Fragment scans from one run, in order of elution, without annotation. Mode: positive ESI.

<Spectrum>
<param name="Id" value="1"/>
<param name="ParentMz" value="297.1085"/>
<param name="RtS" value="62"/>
<productMz>91.0554 107.0508 109.0512 119.0477 123.0419 136.0775 149.0438 153.0406 166.0731 167.0558</productMz>
<y>99 131 92 109 150 197 301 163 999 167</y>
</Spectrum>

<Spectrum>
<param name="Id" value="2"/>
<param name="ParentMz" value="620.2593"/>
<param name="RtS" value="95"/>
<productMz>331.9543 393.9742 413.9793 415.9776 455.9882 475.9948 477.9929 540.0074 541.0085 558.0166</productMz>
<y>139 252 128 135 145 236 319 999 96 285</y>
</Spectrum>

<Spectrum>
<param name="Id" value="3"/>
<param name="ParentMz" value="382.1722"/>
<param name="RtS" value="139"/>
<productMz>90.0571 136.0642 162.0775 184.0993 188.0562 192.0511 202.1073 206.0685 220.1181 252.0734</productMz>
<y>266 395 861 315 573 686 310 288 347 999</y>
</Spectrum>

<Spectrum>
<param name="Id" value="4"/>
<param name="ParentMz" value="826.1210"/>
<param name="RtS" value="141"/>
<productMz>145.0467 146.0610 188.0693 204.0839 205.0977 206.0999 366.1282 621.9590 622.0260 623.0317</productMz>
<y>67 71 486 72 116 90 62 88 999 125</y>
</Spectrum>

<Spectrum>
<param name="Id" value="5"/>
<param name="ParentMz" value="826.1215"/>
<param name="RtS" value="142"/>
<productMz>138.0557 168.0653 188.0693 189.0723 204.0865 205.0982 206.1008 366.1404 622.0293 623.0333</productMz>
<y>108 46 554 37 128 407 55 67 999 181</y>
</Spectrum>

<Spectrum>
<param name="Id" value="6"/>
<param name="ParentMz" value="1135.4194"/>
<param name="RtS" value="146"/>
<productMz>204.0849 205.0943 274.0935 275.0945 292.1010 366.1424 367.1418 454.1505 657.2334 658.2361</productMz>
<y>301 128 524 106 999 519 115 179 590 115</y>
</Spectrum>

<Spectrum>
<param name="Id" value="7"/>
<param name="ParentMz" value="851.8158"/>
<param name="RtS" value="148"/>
<productMz>167.0311 168.0663 204.0870 229.1523 274.0916 275.0981 292.1015 366.1396 367.1454 528.1935</productMz>
<y>231 213 840 286 999 175 570 583 125 111</y>
</Spectrum>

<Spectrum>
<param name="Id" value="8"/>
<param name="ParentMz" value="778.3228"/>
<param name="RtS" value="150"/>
<productMz>145.0473 163.0593 168.0658 173.0906 204.0870 366.1422 528.1933 532.2588 704.3463 705.3550</productMz>
<y>144 225 119 198 999 312 122 165 324 131</y>
</Spectrum>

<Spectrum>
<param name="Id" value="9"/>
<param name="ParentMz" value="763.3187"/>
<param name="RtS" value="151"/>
<productMz>163.0604 168.0647 173.0912 204.0868 205.0881 366.1437 501.2639 532.2617 704.3470 705.3530</productMz>
<y>247 136 219 999 128 203 140 125 312 128</y>
</Spectrum>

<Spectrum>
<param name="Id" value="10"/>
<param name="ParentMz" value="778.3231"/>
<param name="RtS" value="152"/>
<productMz>163.0604 168.0648 173.0925 186.0766 204.0866 205.0868 274.1405 366.1401 704.3475 705.3507</productMz>
<y>296 121 286 126 999 99 104 300 373 140</y>
</Spectrum>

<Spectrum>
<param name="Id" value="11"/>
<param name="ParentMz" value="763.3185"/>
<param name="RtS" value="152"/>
<productMz>138.0551 163.0592 168.0637 173.0918 204.0861 274.1400 366.1429 532.2592 704.3495 705.3500</productMz>
<y>126 381 134 286 999 141 194 209 458 139</y>
</Spectrum>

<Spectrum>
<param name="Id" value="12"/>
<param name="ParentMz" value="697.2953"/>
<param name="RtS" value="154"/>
<productMz>138.0594 173.0911 204.0865 208.0586 307.1135 316.0768 324.1372 334.0952 368.1291 369.1297</productMz>
<y>194 329 999 233 213 457 504 216 264 190</y>
</Spectrum>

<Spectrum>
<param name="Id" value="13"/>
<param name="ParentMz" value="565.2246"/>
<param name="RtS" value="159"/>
<productMz>134.0966 135.1039 151.1256 195.1115 197.1285 223.1077 241.1169 305.1519 349.1393 385.1578</productMz>
<y>999 93 75 99 220 134 117 89 120 207</y>
</Spectrum>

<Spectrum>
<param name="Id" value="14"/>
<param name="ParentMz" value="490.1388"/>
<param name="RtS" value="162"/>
<productMz>105.0744 116.0676 133.0666 146.0552 161.0597 162.0613 193.0841 194.0875 195.0735 230.1327</productMz>
<y>83 80 311 68 999 74 517 68 65 120</y>
</Spectrum>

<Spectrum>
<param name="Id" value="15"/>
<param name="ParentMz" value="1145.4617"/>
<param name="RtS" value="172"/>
<productMz>204.0869 233.1485 366.1405 461.2302 497.2592 498.2663 659.3103 821.3721 822.3665 1145.4683</productMz>
<y>164 229 71 86 999 221 227 180 174 133</y>
</Spectrum>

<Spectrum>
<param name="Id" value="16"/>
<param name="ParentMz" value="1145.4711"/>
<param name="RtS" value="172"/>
<productMz>204.0875 233.1413 366.1497 479.2456 497.2613 498.2569 499.2708 659.3123 821.3638 1145.4578</productMz>
<y>259 144 109 100 999 394 76 115 200 135</y>
</Spectrum>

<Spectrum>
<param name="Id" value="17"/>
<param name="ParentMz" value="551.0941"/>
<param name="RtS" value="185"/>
<productMz>106.0653 160.0423 174.0548 191.0817 201.0673 249.0716 259.0721 295.0712 312.1016 333.0908</productMz>
<y>999 487 269 560 381 305 408 299 865 838</y>
</Spectrum>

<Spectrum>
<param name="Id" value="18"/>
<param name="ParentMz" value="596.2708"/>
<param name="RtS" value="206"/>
<productMz>110.0739 156.0765 162.0551 177.0545 178.0569 213.1312 265.1524 355.0776 421.0961 439.1100</productMz>
<y>236 643 133 999 238 128 515 126 148 156</y>
</Spectrum>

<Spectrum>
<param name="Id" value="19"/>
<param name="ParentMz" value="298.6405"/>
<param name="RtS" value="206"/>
<productMz>110.0732 117.0354 145.0288 146.0313 149.0641 151.0756 156.0797 162.0311 177.0548 178.0583</productMz>
<y>487 87 364 69 94 103 151 69 999 155</y>
</Spectrum>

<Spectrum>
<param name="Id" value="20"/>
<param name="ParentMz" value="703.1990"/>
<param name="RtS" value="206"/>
<productMz>145.0406 162.0553 163.0557 190.0515 191.0533 208.0629 213.1227 316.0763 334.0875 352.0983</productMz>
<y>114 945 257 999 147 425 235 166 134 111</y>
</Spectrum>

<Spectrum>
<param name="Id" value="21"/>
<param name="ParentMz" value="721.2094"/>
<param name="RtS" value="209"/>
<productMz>162.0571 163.0583 177.0568 190.0503 207.0667 208.0619 280.0797 316.0800 334.0928 352.1057</productMz>
<y>943 153 175 999 157 952 137 213 348 144</y>
</Spectrum>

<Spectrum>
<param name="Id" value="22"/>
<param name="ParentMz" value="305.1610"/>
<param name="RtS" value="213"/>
<productMz>89.0354 112.0858 117.0339 135.0426 145.0274 146.0296 149.0581 163.0373 177.0543 194.0813</productMz>
<y>131 597 440 203 999 158 311 589 885 124</y>
</Spectrum>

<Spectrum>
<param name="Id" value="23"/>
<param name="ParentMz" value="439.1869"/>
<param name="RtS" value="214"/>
<productMz>177.0504 184.0755 201.0556 220.1458 256.0622 265.0895 291.0668 296.1052 323.0924 324.0919</productMz>
<y>133 896 658 134 284 139 287 141 999 257</y>
</Spectrum>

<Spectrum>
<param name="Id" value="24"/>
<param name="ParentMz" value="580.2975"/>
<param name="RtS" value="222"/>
<productMz>176.0920 187.0732 208.0631 213.1250 263.1386 289.1726 300.1564 317.1678 421.2448 464.2404</productMz>
<y>653 198 176 234 872 901 176 999 170 270</y>
</Spectrum>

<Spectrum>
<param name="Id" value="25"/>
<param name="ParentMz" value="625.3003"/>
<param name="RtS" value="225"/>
<productMz>187.1087 263.1391 274.1172 393.9748 455.9859 475.9915 477.9926 540.0074 622.0295 623.0314</productMz>
<y>156 70 57 63 59 79 69 232 999 449</y>
</Spectrum>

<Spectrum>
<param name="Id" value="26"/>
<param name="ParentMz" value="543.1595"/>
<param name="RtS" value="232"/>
<productMz>146.0599 147.0614 162.0546 174.0555 177.0547 190.0497 192.0648 208.0629 213.1226 246.0712</productMz>
<y>999 121 145 221 41 54 116 46 38 52</y>
</Spectrum>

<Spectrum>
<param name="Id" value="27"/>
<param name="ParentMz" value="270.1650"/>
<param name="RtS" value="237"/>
<productMz>84.0782 112.1121 119.0493 147.0445 148.0475 155.1178 163.0745 191.0699 192.0711 248.1224</productMz>
<y>153 188 351 999 235 211 249 434 99 72</y>
</Spectrum>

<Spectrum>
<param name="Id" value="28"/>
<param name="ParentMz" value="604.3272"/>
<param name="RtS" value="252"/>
<productMz>116.0737 120.0835 229.1575 235.1068 236.1036 238.0733 263.1029 295.1680 313.1721 376.1891</productMz>
<y>159 162 227 562 132 194 999 197 185 288</y>
</Spectrum>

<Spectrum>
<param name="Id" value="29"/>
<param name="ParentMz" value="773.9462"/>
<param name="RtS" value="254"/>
<productMz>126.0225 462.2659 463.2660 480.2766 481.2810 482.2800 498.2877 499.2870 516.2997 517.2951</productMz>
<y>43 232 46 999 326 89 293 84 90 46</y>
</Spectrum>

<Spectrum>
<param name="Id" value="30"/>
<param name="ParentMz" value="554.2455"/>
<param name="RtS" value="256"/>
<productMz>126.0237 146.0592 162.0525 174.0518 187.1453 190.0513 337.2547 462.2682 536.2366 554.2478</productMz>
<y>302 999 407 207 131 172 396 227 230 528</y>
</Spectrum>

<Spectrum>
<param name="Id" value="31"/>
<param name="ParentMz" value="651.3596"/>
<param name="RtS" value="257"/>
<productMz>167.0702 177.0546 178.0581 231.0660 264.1227 265.1539 311.1734 339.1698 341.1853 359.1956</productMz>
<y>186 999 107 193 115 405 114 98 135 153</y>
</Spectrum>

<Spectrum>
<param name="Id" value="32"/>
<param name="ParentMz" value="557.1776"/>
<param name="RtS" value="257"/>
<productMz>136.0378 146.0602 162.0545 163.0551 174.0545 192.0651 207.0676 222.0748 554.2422 555.2383</productMz>
<y>85 999 331 75 217 79 77 157 79 73</y>
</Spectrum>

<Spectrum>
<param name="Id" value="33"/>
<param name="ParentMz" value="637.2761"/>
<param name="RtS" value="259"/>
<productMz>145.0279 162.0560 177.0558 178.0554 185.1325 229.1570 263.1395 409.1929 462.2695 480.2750</productMz>
<y>132 75 999 141 71 73 79 67 79 74</y>
</Spectrum>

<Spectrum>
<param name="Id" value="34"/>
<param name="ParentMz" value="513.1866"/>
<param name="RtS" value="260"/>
<productMz>126.0220 145.0276 177.0543 178.0592 208.0618 209.1348 319.2403 337.2552 353.2464 462.2701</productMz>
<y>337 250 999 116 173 89 102 263 82 237</y>
</Spectrum>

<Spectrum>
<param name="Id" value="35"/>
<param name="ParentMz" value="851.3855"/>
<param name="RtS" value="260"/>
<productMz>147.0438 177.0545 178.0581 235.1423 265.1538 266.1574 411.1912 412.1913 441.2035 442.2051</productMz>
<y>121 999 117 304 814 115 505 118 478 111</y>
</Spectrum>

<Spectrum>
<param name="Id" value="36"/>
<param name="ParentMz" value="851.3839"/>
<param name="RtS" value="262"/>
<productMz>177.0542 178.0591 207.0664 235.1474 236.1467 265.1562 411.1952 412.1913 441.2034 442.2043</productMz>
<y>999 76 150 244 85 630 289 89 481 114</y>
</Spectrum>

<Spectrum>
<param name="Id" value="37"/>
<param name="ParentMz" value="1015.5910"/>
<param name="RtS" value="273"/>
<productMz>207.0639 337.2465 460.2872 462.2674 463.2752 480.2795 481.2818 498.2867 499.2974 516.3007</productMz>
<y>204 228 182 999 421 979 312 626 257 499</y>
</Spectrum>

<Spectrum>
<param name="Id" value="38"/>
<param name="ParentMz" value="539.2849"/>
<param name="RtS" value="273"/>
<productMz>148.0035 150.0009 337.2501 359.2393 395.2569 413.2622 484.2477 485.2599 502.2627 520.2596</productMz>
<y>999 86 112 94 257 214 200 159 180 92</y>
</Spectrum>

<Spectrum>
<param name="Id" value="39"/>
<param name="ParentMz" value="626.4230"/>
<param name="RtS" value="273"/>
<productMz>147.0436 177.0553 207.0664 227.1758 456.9896 475.9960 484.2350 541.0059 623.0344 624.0336</productMz>
<y>73 74 78 118 71 70 69 156 999 233</y>
</Spectrum>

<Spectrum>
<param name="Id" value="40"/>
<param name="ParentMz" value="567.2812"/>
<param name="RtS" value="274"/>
<productMz>135.0818 149.1292 162.0544 190.0525 192.0643 197.1093 208.0646 259.1042 261.1230 262.1255</productMz>
<y>74 75 168 84 148 90 88 195 999 342</y>
</Spectrum>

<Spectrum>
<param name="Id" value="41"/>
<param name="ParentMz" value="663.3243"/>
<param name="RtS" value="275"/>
<productMz>86.0983 177.0526 207.0626 229.1569 276.0849 294.0965 322.0918 323.0935 407.1787 435.1771</productMz>
<y>201 315 286 250 185 994 999 164 161 477</y>
</Spectrum>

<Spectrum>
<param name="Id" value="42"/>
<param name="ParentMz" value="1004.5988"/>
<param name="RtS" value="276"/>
<productMz>207.0655 229.1550 261.1616 374.2436 375.2449 462.2722 480.2767 489.3073 490.3056 538.2725</productMz>
<y>151 334 193 629 130 217 130 999 350 162</y>
</Spectrum>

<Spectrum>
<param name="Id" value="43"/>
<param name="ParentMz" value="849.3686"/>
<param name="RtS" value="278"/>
<productMz>147.0448 177.0554 323.0907 411.1900 439.1867 440.1905 585.2209 586.2239 615.2325 616.2385</productMz>
<y>269 999 298 276 678 125 340 159 260 121</y>
</Spectrum>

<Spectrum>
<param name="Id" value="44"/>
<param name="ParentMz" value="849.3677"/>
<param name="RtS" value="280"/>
<productMz>147.0426 177.0544 323.0881 326.2305 411.1942 413.2787 439.1866 440.1832 585.2228 615.2319</productMz>
<y>347 999 214 225 269 670 883 286 377 290</y>
</Spectrum>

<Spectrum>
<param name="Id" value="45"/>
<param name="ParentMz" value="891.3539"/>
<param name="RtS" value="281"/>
<productMz>177.0536 181.0499 208.0554 291.1353 387.1394 403.1302 404.1392 439.1870 579.1674 609.1969</productMz>
<y>999 212 147 630 99 97 104 146 164 116</y>
</Spectrum>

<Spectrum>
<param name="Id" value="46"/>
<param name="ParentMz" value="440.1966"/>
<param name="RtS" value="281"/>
<productMz>117.0362 145.0271 149.0584 177.0543 178.0561 265.1512 301.1888 319.1871 323.0894 422.1652</productMz>
<y>45 179 46 999 143 129 41 80 92 39</y>
</Spectrum>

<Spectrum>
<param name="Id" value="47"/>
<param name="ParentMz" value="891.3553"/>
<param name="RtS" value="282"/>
<productMz>145.0283 177.0558 181.0495 207.0652 208.0615 291.1335 381.1374 413.1284 565.2033 579.1933</productMz>
<y>163 999 212 179 228 713 165 168 228 251</y>
</Spectrum>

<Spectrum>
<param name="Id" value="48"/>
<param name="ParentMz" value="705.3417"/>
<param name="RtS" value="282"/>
<productMz>126.0213 162.0562 165.0930 177.0539 190.0496 207.0700 208.0610 209.0616 480.2730 703.3735</productMz>
<y>165 603 132 234 291 183 999 175 195 133</y>
</Spectrum>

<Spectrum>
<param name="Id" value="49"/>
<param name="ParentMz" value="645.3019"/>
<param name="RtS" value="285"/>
<productMz>147.0428 177.0541 181.0496 191.0704 204.1010 234.1106 305.1864 322.2132 468.2478 498.2586</productMz>
<y>383 999 490 496 336 452 305 476 501 966</y>
</Spectrum>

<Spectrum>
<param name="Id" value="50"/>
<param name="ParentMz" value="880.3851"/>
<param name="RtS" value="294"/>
<productMz>177.0544 178.0590 207.0652 265.1542 291.1335 292.1353 325.1021 439.1861 465.2856 703.3352</productMz>
<y>999 282 137 323 838 231 161 193 137 235</y>
</Spectrum>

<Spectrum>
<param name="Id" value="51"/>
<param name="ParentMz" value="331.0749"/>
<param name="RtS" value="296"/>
<productMz>166.0632 167.0767 182.0597 183.0620 194.0607 195.0669 228.0464 229.0517 230.0536 315.0506</productMz>
<y>53 55 191 28 97 47 999 222 41 43</y>
</Spectrum>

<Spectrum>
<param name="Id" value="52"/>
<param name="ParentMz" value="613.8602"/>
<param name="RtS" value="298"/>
<productMz>145.0210 165.0957 173.0945 177.0543 178.0556 244.1310 316.0644 316.1102 429.1978 439.1863</productMz>
<y>91 146 90 999 141 88 79 168 172 228</y>
</Spectrum>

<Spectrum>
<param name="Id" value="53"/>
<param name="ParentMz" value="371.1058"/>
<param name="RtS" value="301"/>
<productMz>134.1042 159.0228 166.0664 169.0887 182.0595 194.0563 200.0543 228.0480 229.0509 230.0415</productMz>
<y>31 47 35 32 181 39 44 999 157 57</y>
</Spectrum>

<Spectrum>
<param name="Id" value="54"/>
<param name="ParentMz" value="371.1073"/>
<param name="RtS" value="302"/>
<productMz>119.0853 153.0579 166.0667 182.0589 183.0606 188.0214 194.0582 228.0479 229.0501 230.0472</productMz>
<y>67 55 72 107 37 41 78 999 215 59</y>
</Spectrum>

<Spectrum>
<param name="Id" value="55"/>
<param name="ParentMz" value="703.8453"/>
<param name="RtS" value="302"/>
<productMz>173.1320 177.0526 201.1198 263.1400 315.1614 337.2476 462.2683 463.2687 464.2672 669.3195</productMz>
<y>195 180 253 108 172 295 999 223 111 229</y>
</Spectrum>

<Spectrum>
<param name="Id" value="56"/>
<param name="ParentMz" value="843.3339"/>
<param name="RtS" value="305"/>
<productMz>147.0398 177.0551 178.0581 207.0619 335.0934 353.1000 354.0987 355.1134 367.1152 407.1596</productMz>
<y>73 999 123 74 132 151 70 77 274 85</y>
</Spectrum>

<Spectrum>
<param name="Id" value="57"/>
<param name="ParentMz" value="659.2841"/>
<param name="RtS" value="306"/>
<productMz>145.0291 165.0917 177.0547 179.0608 207.0640 265.1563 292.1325 427.3514 439.1932 483.3120</productMz>
<y>115 409 999 118 208 100 89 81 87 118</y>
</Spectrum>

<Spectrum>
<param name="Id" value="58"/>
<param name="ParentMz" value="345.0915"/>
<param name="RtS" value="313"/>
<productMz>110.0731 154.0649 165.0969 182.0565 194.0668 195.0624 213.0332 228.0480 229.0495 230.0479</productMz>
<y>103 65 77 148 92 102 70 999 267 84</y>
</Spectrum>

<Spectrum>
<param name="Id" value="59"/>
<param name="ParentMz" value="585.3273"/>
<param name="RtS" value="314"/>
<productMz>197.1293 216.1016 228.0910 247.1269 284.1627 329.1885 330.1888 357.1816 422.2538 558.0215</productMz>
<y>58 999 81 58 109 631 107 134 61 83</y>
</Spectrum>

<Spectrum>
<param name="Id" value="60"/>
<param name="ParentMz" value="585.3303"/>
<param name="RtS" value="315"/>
<productMz>116.0749 120.0838 177.0571 216.1018 217.1144 229.1536 242.0798 329.1842 330.1911 357.1889</productMz>
<y>119 120 240 999 76 111 133 670 210 164</y>
</Spectrum>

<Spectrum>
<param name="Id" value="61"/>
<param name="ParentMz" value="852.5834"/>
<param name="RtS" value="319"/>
<productMz>229.1531 246.1503 344.2584 359.2324 361.2848 362.2837 365.3204 379.2948 380.2993</productMz>
<y>39 22 33 29 490 105 48 999 223</y>
</Spectrum>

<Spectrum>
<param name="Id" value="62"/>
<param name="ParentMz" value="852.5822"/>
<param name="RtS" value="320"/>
<productMz>229.1573 246.1510 344.2537 359.2310 361.2839 362.2899 365.3170 379.2954 380.2981 383.3199</productMz>
<y>47 26 44 39 553 118 55 999 269 22</y>
</Spectrum>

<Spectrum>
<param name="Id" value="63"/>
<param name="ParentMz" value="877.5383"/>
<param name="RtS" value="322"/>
<productMz>177.0551 265.1571 361.2859 362.2870 365.3181 379.2405 379.2955 380.2996 381.3000 496.2796</productMz>
<y>112 30 453 78 50 35 999 259 38 27</y>
</Spectrum>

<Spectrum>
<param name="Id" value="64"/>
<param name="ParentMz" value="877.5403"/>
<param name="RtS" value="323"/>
<productMz>99.0432 177.0524 344.2411 344.2664 361.2804 362.2834 365.3186 375.1848 379.2973 380.3040</productMz>
<y>75 432 76 75 507 138 127 72 999 197</y>
</Spectrum>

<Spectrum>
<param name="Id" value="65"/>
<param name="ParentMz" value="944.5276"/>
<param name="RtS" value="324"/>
<productMz>141.0181 159.0286 203.1798 323.0956 423.3625 424.3654 441.3710 442.3795 443.3767 599.3943</productMz>
<y>245 109 130 110 679 264 999 286 102 163</y>
</Spectrum>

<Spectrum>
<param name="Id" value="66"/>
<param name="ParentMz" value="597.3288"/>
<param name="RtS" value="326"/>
<productMz>177.0573 210.0918 211.0943 228.1046 238.0873 239.0881 256.0990 323.1793 324.1835 351.1655</productMz>
<y>51 461 76 119 999 128 183 352 51 100</y>
</Spectrum>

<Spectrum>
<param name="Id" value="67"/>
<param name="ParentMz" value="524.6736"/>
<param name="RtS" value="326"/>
<productMz>106.0633 114.0402 116.0699 160.0430 162.0397 293.1417 333.0871 492.2952 506.3286 522.3514</productMz>
<y>250 160 135 999 143 178 178 157 245 167</y>
</Spectrum>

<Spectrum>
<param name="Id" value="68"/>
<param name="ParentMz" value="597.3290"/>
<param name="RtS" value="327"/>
<productMz>116.0710 197.0794 210.0916 238.0862 239.0874 256.0969 323.1751 324.1790 351.1679 352.1828</productMz>
<y>157 233 660 999 228 393 521 134 154 138</y>
</Spectrum>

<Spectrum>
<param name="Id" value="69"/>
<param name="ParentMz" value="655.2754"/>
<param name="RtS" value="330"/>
<productMz>96.0884 165.0888 166.0906 177.0543 179.0548 191.1000 193.1618 196.0870 461.2615 655.2766</productMz>
<y>55 79 49 110 51 49 47 45 87 999</y>
</Spectrum>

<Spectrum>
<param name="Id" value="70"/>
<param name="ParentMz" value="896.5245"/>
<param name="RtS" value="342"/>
<productMz>116.0652 263.1415 363.2987 381.3176 409.2500 410.2607 411.2654 510.2560 511.2642 648.4025</productMz>
<y>100 60 103 126 256 92 59 999 454 60</y>
</Spectrum>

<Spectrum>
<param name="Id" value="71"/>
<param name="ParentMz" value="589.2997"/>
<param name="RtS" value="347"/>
<productMz>141.0204 171.1239 175.1113 219.1505 379.1615 380.1693 446.2408 492.2477 493.2459 589.2961</productMz>
<y>106 63 65 72 230 115 436 328 106 999</y>
</Spectrum>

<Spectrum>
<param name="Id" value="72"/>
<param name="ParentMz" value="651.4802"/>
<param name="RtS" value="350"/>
<productMz>145.0978 191.1830 253.1947 299.1406 333.2039 335.2165 337.2343 338.2376 439.3561 473.3197</productMz>
<y>75 44 41 49 43 123 999 307 66 196</y>
</Spectrum>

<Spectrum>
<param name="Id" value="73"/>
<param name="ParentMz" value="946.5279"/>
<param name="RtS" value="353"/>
<productMz>263.1389 315.1678 412.2209 462.2379 525.3076 541.3378 569.3273 577.3017 716.4012 831.4565</productMz>
<y>999 378 663 655 493 481 699 660 593 559</y>
</Spectrum>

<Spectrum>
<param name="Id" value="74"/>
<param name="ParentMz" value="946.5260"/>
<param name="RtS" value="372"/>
<productMz>229.1549 263.1392 315.1696 412.2242 462.2393 525.3093 569.3320 577.3016 716.3962 831.4614</productMz>
<y>516 999 413 500 845 507 656 868 730 491</y>
</Spectrum>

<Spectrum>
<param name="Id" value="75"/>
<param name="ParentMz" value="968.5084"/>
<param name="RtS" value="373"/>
<productMz>120.0797 313.2746 367.1512 549.2719 577.2979 853.4767 924.4819 925.4969 965.9533 968.5118</productMz>
<y>25 29 29 42 21 37 42 26 26 999</y>
</Spectrum>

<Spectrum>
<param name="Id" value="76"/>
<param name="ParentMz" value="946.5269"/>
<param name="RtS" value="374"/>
<productMz>229.1537 263.1384 412.2223 428.2529 462.2361 525.3092 569.3329 577.3016 716.4019 831.4680</productMz>
<y>678 964 523 427 859 492 884 999 934 665</y>
</Spectrum>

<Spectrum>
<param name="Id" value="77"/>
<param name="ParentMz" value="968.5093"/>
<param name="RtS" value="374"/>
<productMz>133.0604 177.0522 200.1076 202.0850 367.1688 549.2675 595.2877 853.4321 924.4678 968.5126</productMz>
<y>40 29 26 33 36 38 33 48 26 999</y>
</Spectrum>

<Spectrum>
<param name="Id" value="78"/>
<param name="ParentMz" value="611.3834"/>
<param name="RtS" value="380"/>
<productMz>137.0582 161.0483 177.0963 191.1041 203.0657 211.2089 233.0802 277.0680 278.0725 417.3386</productMz>
<y>999 111 134 130 137 129 330 255 188 270</y>
</Spectrum>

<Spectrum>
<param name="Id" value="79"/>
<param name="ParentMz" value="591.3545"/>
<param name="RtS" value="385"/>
<productMz>116.0721 130.0742 188.1436 222.1279 223.1355 335.2097 336.2000 336.2247 363.2072 413.3036</productMz>
<y>189 82 473 999 136 841 124 232 625 82</y>
</Spectrum>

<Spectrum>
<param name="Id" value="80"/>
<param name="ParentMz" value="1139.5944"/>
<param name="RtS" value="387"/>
<productMz>104.1082 184.0764 520.3391 521.3464 522.3407 542.3230 543.3284</productMz>
<y>92 47 999 244 56 139 49</y>
</Spectrum>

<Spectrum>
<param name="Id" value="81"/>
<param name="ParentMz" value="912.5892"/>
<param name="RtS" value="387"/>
<productMz>104.1068 184.0714 244.1287 483.2482 484.2451 520.3338 542.2192 542.3205 543.3240 544.3328</productMz>
<y>162 24 38 136 50 82 27 999 277 28</y>
</Spectrum>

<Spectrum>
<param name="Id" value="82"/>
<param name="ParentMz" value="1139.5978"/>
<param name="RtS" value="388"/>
<productMz>104.1057 184.0703 502.3052 520.2276 520.3381 521.3494 522.3506 542.2545 542.3186 543.3371</productMz>
<y>91 87 37 25 999 233 40 40 127 27</y>
</Spectrum>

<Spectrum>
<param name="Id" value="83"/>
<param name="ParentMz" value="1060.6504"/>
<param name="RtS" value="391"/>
<productMz>104.1071 184.0769 313.2736 502.3278 518.3296 520.3346 521.3473 522.3470 523.3081 542.3232</productMz>
<y>180 101 83 94 77 999 313 152 66 72</y>
</Spectrum>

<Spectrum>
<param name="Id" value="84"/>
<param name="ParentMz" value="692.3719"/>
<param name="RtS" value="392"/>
<productMz>137.0944 139.0770 145.0983 185.1286 197.0781 205.1646 293.2063 517.2148 622.0120 692.3746</productMz>
<y>71 78 77 81 82 72 113 72 97 999</y>
</Spectrum>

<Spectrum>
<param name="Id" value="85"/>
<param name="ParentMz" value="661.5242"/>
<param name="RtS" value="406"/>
<productMz>179.1426 243.2073 261.2224 262.2217 279.2325 280.2349 297.2411 298.2455 329.2676 485.3602</productMz>
<y>73 75 191 62 999 211 340 62 55 147</y>
</Spectrum>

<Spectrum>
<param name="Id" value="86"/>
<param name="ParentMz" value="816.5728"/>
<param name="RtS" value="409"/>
<productMz>86.0993 104.1074 184.0699 485.2637 486.2711 544.2499 544.3361 545.3414 546.3416</productMz>
<y>20 307 42 334 106 28 999 312 70</y>
</Spectrum>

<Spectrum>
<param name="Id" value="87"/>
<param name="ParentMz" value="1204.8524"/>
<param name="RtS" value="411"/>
<productMz>104.1065 485.2548 487.2682 496.3332 522.3547 544.3395 545.3380 546.3418 644.3028</productMz>
<y>48 24 20 21 154 999 424 75 35</y>
</Spectrum>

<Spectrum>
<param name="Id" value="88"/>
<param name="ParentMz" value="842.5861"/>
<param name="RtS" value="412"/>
<productMz>104.1064 485.2628 486.2658 522.3530 544.3374 545.3429 546.3380</productMz>
<y>262 253 100 30 999 286 42</y>
</Spectrum>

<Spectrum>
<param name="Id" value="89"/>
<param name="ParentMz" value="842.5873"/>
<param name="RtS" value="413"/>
<productMz>104.1062 130.0715 146.9844 184.0822 485.2675 486.2765 542.2757 544.3369 545.3411 546.3466</productMz>
<y>213 35 40 45 440 73 40 999 591 85</y>
</Spectrum>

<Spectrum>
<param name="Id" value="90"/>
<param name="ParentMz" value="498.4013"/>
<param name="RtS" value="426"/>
<productMz>91.0566 104.1085 107.0862 124.9995 163.1080 184.0732 185.0750 256.9944 302.2557 314.2734</productMz>
<y>69 120 67 106 66 999 92 62 68 78</y>
</Spectrum>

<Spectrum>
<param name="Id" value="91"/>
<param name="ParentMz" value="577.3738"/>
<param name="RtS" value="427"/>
<productMz>137.0595 161.0583 163.0767 177.0910 178.0934 191.1066 203.0706 233.0806 277.0750 466.3408</productMz>
<y>999 352 129 459 99 265 355 222 91 111</y>
</Spectrum>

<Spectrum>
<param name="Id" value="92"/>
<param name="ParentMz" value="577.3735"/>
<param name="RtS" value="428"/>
<productMz>137.0604 151.0748 161.0600 177.0900 191.1036 203.0705 233.0784 277.0710 279.0836 466.3417</productMz>
<y>999 163 299 686 200 356 315 284 112 112</y>
</Spectrum>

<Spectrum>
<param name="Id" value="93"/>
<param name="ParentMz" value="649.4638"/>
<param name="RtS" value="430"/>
<productMz>183.1464 222.2009 257.1650 279.2289 337.2228 338.2464 469.3278 470.3354 471.3477 649.4608</productMz>
<y>50 51 53 51 87 61 52 51 70 999</y>
</Spectrum>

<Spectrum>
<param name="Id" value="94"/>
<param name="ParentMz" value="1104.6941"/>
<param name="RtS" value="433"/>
<productMz>155.0127 310.3165 341.3057 460.2228 464.3073 465.3344 482.3235 483.3275 484.3333 524.3715</productMz>
<y>55 65 238 54 233 64 999 413 103 52</y>
</Spectrum>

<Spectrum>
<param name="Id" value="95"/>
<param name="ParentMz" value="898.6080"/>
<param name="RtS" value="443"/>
<productMz>104.1050 206.0518 300.1496 375.2500 487.2818 488.2764 489.2901 546.3533 547.3515 548.3658</productMz>
<y>83 23 21 30 110 47 28 999 216 57</y>
</Spectrum>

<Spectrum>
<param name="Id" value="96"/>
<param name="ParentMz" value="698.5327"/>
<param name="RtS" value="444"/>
<productMz>306.2757 346.2720 347.1736 347.2186 347.2748 348.2146 349.2315 375.2519 376.2538 554.4465</productMz>
<y>30 999 46 295 243 52 43 268 43 41</y>
</Spectrum>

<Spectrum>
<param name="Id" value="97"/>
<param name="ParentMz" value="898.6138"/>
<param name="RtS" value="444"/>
<productMz>104.1053 195.1804 375.2539 411.2624 487.2432 487.2774 488.2937 546.3525 547.3521 548.3651</productMz>
<y>398 71 128 72 83 239 98 999 242 101</y>
</Spectrum>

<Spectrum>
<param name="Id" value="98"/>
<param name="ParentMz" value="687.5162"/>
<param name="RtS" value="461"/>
<productMz>147.1162 184.0742 213.1173 310.1721 332.0842 333.2396 334.2475 337.2433 377.2657 378.2682</productMz>
<y>33 40 45 58 41 999 181 33 496 126</y>
</Spectrum>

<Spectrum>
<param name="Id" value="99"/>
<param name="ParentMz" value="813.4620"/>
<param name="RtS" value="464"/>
<productMz>95.0899 184.0727 225.1632 337.2747 338.2817 377.2672 378.2719 414.1863 459.3462 463.3159</productMz>
<y>79 999 117 161 111 485 215 79 114 82</y>
</Spectrum>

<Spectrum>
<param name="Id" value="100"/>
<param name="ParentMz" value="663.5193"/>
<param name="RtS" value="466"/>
<productMz>137.0980 301.0901 309.2358 310.2427 321.1954 377.2651 378.2254 378.2758 535.3628 661.4513</productMz>
<y>35 93 194 47 34 999 38 177 36 94</y>
</Spectrum>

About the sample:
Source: Mus musculus
Mass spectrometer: maXis
Preparation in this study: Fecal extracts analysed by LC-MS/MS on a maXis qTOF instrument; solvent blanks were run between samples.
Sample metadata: method: maXis qTOF, LC-MS/MS; time: 24 hours; material: feces; treatment: antibiotics (ampicillin, vancomycin, neomycin, metronidazole) and bile acid gavage
Project: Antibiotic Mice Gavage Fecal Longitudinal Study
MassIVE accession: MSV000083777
